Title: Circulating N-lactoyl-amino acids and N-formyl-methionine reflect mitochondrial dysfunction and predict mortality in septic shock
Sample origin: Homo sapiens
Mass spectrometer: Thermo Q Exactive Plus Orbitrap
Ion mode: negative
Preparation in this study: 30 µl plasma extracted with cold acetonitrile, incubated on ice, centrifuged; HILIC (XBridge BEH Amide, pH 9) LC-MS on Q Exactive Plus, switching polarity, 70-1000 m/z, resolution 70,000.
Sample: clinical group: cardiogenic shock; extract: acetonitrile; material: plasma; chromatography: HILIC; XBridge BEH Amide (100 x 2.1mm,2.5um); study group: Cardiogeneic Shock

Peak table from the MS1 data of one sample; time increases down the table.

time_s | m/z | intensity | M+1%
869 | 116.973 | 8.3e4 | -
870 | 278.001 | 4.4e4 | -
871 | 164.012 | 5.9e4 | -
871 | 351.013 | 4.9e4 | -
873 | 220.945 | 5.8e4 | -
874 | 328.985 | 4.4e4 | -
875 | 246.981 | 1.2e5 | -
875 | 262.955 | 6.6e4 | -
877 | 313.931 | 1.0e5 | -
877 | 311.169 | 4.9e4 | -
878 | 236.953 | 1.4e5 | -
878 | 325.185 | 4.2e4 | -
879 | 167.021 | 1.2e5 | -
879 | 314.929 | 5.4e4 | -
882 | 233.924 | 1.0e5 | -
883 | 183.016 | 5.8e4 | -
884 | 155.947 | 9.2e4 | -
884 | 197.994 | 8.7e4 | -
884 | 374.328 | 7.2e4 | 26
884 | 287.912 | 4.9e4 | -
888 | 232.925 | 6.9e5 | -
888 | 122.025 | 1.1e5 | -
888 | 313.053 | 7.0e4 | -
888 | 74.025 | 6.4e4 | -
888 | 156.944 | 6.1e4 | -
888 | 370.869 | 5.9e4 | 29
888 | 364.889 | 4.8e4 | -
890 | 315.042 | 9.3e5 | 12
890 | 196.994 | 8.5e5 | 4
890 | 310.902 | 3.2e5 | -
890 | 254.961 | 2.4e5 | -
890 | 288.909 | 1.3e5 | -
890 | 248.987 | 6.7e4 | -
890 | 211.932 | 5.8e4 | -
890 | 396.866 | 5.7e4 | -
890 | 293.891 | 5.5e4 | -
890 | 186.077 | 4.3e4 | -
890 | 474.843 | 4.2e4 | -
891 | 173.958 | 6.7e5 | 15
891 | 286.912 | 3.0e5 | -
